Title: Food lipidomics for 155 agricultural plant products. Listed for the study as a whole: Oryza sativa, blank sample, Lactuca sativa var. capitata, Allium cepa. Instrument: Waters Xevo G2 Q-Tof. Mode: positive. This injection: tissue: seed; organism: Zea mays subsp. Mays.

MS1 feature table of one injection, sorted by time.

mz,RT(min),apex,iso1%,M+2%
835.743,8.53,1.5e3,-,-
894.723,8.53,1.1e3,-,-
897.971,8.57,1.9e3,-,-
1000.848,8.57,9.0e2,-,-
190.959,8.63,1.4e3,-,-
955.837,8.63,1.3e3,-,-
419.316,8.67,2.1e3,-,-
228.198,8.67,1.3e3,-,-
149.024,8.67,1.0e3,-,-
810.750,8.70,1.3e3,-,-
309.228,8.70,5.7e2,-,-
195.125,8.73,6.5e2,-,-
919.806,8.77,1.2e3,-,-
896.740,8.80,1.1e3,-,-
1032.913,8.87,9.4e2,-,-
1018.890,8.91,2.0e3,-,-
900.183,8.91,1.8e3,-,-
957.861,8.91,7.7e2,-,-
1017.868,8.95,1.9e3,-,-
1017.909,8.95,1.7e3,-,-
907.812,8.95,9.3e2,-,-
873.771,8.98,8.3e2,-,-
922.755,8.98,7.5e2,-,-
955.847,8.98,7.1e2,-,-
975.840,8.98,6.5e2,-,-
419.318,9.02,1.8e3,-,-
690.509,9.05,2.2e3,-,-
974.870,9.05,1.7e3,74,-
279.156,9.05,9.2e2,-,-
878.510,9.16,9.2e2,-,-
933.860,9.16,8.3e2,-,-
950.839,9.16,5.8e2,-,-
1006.901,9.19,1.4e3,-,-
103.111,9.23,8.9e2,-,-
901.703,9.26,1.7e3,-,-
907.392,9.26,1.4e3,-,-
908.019,9.26,7.2e2,-,-
886.671,9.26,5.8e2,-,-
973.870,9.30,1.7e3,-,-
959.870,9.30,1.0e3,-,-
1013.878,9.30,9.0e2,-,-
973.855,9.34,2.1e3,-,-
909.780,9.34,1.5e3,-,-
976.879,9.34,9.3e2,-,-
1004.883,9.34,6.2e2,-,-
692.528,9.34,6.2e2,-,-
1000.881,9.37,8.0e2,-,-
928.559,9.41,1.0e3,-,-
129.102,9.41,9.3e2,-,-
930.176,9.41,8.7e2,-,-
1000.855,9.41,8.5e2,-,-
873.776,9.41,7.1e2,-,-
1020.699,9.41,6.6e2,-,-
188.959,9.44,1.4e3,-,-
930.984,9.44,1.2e3,-,-
427.375,9.44,1.0e3,-,-
931.086,9.44,9.7e2,-,-
896.777,9.44,9.3e2,51,-
951.772,9.47,1.7e3,-,-
985.882,9.47,8.6e2,-,-
1058.929,9.47,8.1e2,-,-
931.040,9.47,7.0e2,-,-
228.200,9.51,2.1e3,-,-
409.379,9.51,2.0e3,-,-
716.516,9.51,1.1e3,-,-
691.509,9.51,1.1e3,-,-
896.761,9.51,1.1e3,44,-
849.772,9.51,7.0e2,-,-
157.090,9.51,5.6e2,-,-
141.090,9.51,5.5e2,-,-
392.283,9.54,1.9e3,-,-
899.785,9.54,1.7e3,-,-
195.125,9.54,1.0e3,-,-
848.758,9.54,9.2e2,-,-
399.347,9.54,7.1e2,-,-
896.803,9.54,7.1e2,-,-
872.780,9.54,6.5e2,-,-
147.932,9.58,1.8e3,-,-
721.649,9.58,1.3e3,-,-
718.538,9.58,6.2e2,-,-
735.673,9.61,1.3e3,-,-
183.105,9.61,6.6e2,-,-
969.690,9.61,6.5e2,-,-
682.647,9.65,1.2e3,-,-
399.396,9.65,9.7e2,-,-
879.389,9.65,8.6e2,-,-
906.641,9.68,1.8e3,-,-
975.857,9.68,1.5e3,60,-
906.504,9.68,1.5e3,-,-
907.294,9.68,8.2e2,-,-
1035.932,9.72,1.2e3,-,-
930.539,9.75,1.4e3,-,-
715.508,9.75,8.2e2,-,-
866.818,9.82,1.5e3,-,-
1001.889,9.82,1.2e3,71,-
427.371,9.82,8.8e2,-,-
1005.902,9.82,7.4e2,-,-
1000.869,9.82,7.1e2,-,-
1048.950,9.82,6.0e2,-,-
953.789,9.85,1.7e3,-,-
190.958,9.85,1.4e3,-,-
183.101,9.85,1.2e3,-,-
708.668,9.85,8.0e2,-,-
371.310,9.85,7.7e2,-,-
309.230,9.85,7.6e2,-,-
371.316,9.88,8.4e2,-,-
279.159,9.91,1.5e3,-,-
227.129,9.91,8.4e2,-,-
1072.944,9.93,8.4e2,-,-
139.048,9.93,6.1e2,-,-
905.841,9.96,1.4e3,-,-
103.113,9.96,1.4e3,-,-
957.702,9.96,8.1e2,-,-
449.334,9.96,6.5e2,-,-
125.933,9.96,5.9e2,-,-
383.367,9.99,1.8e3,-,-
714.499,9.99,1.6e3,-,-
171.147,9.99,1.2e3,-,-
205.091,9.99,7.2e2,-,-
428.378,9.99,6.6e2,-,-
1177.012,9.99,5.7e2,-,-
444.403,10.02,8.2e2,-,-
691.521,10.02,7.0e2,-,-
716.523,10.02,6.8e2,-,-
420.323,10.03,1.5e3,-,-
157.086,10.03,6.7e2,-,-
237.167,10.03,5.8e2,-,-
149.932,10.05,1.6e3,-,-
228.194,10.05,1.6e3,-,-
193.144,10.05,8.6e2,-,-
949.810,10.05,8.2e2,-,-
848.768,10.05,8.1e2,-,-
874.769,10.08,9.1e2,-,-
171.151,10.10,1.4e3,-,-
922.837,10.10,1.1e3,-,-
929.772,10.10,8.7e2,-,-
895.824,10.10,7.0e2,-,-
900.798,10.12,1.8e3,-,-
427.378,10.12,1.4e3,-,-
309.224,10.12,5.6e2,-,-
188.954,10.15,8.9e2,-,-
691.494,10.18,7.5e2,-,-
715.518,10.18,7.5e2,-,-
423.394,10.18,7.4e2,-,-
155.110,10.18,5.5e2,-,-
934.758,10.21,1.9e3,-,-
1048.951,10.21,1.9e3,95,-
932.643,10.21,1.3e3,-,-
955.814,10.21,1.3e3,-,-
1002.909,10.21,1.1e3,-,-
1062.958,10.21,1.1e3,-,-
670.652,10.21,8.7e2,-,-
1003.894,10.25,1.4e3,-,-
716.515,10.28,8.1e2,-,-
228.198,10.30,2.0e3,-,-
251.185,10.30,1.8e3,-,-
129.101,10.30,1.8e3,-,-
1179.028,10.31,1.6e3,50,-
989.867,10.31,7.1e2,-,-
167.102,10.31,6.4e2,-,-
872.751,10.31,6.4e2,-,-
933.068,10.31,6.0e2,-,-
898.798,10.33,9.8e2,-,-
1014.923,10.33,5.5e2,79,-
901.787,10.36,9.4e2,-,-
171.153,10.36,6.8e2,-,-
1030.918,10.36,5.8e2,-,-
894.854,10.37,1.0e3,62,-
877.809,10.37,8.0e2,-,-
211.136,10.37,6.9e2,-,-
141.091,10.37,6.2e2,-,-
130.162,10.37,5.6e2,-,-
171.149,10.38,1.1e3,-,-
211.132,10.38,8.0e2,-,-
421.328,10.38,7.5e2,-,-
399.349,10.38,7.2e2,-,-
279.161,10.39,1.7e3,-,-
227.127,10.41,1.2e3,-,-
996.890,10.41,1.0e3,-,-
151.096,10.41,7.6e2,-,-
450.336,10.41,6.0e2,-,-
691.501,10.41,6.0e2,-,-
427.384,10.42,1.5e3,-,-
444.402,10.42,6.1e2,-,-
902.814,10.43,1.5e3,-,-
714.505,10.46,2.1e3,-,-
1011.907,10.46,1.7e3,-,-
903.832,10.46,9.1e2,-,-
229.146,10.46,5.6e2,-,-
1012.934,10.47,1.7e3,42,-
1100.972,10.47,1.2e3,77,-
399.342,10.47,1.1e3,-,-
984.621,10.47,8.3e2,-,-
393.289,10.47,6.1e2,-,-
872.766,10.48,6.7e2,-,-
900.807,10.50,1.5e3,-,-
949.908,10.50,9.7e2,-,-
695.464,10.50,9.1e2,-,-
952.810,10.52,6.7e2,-,-
930.849,10.52,6.0e2,-,-
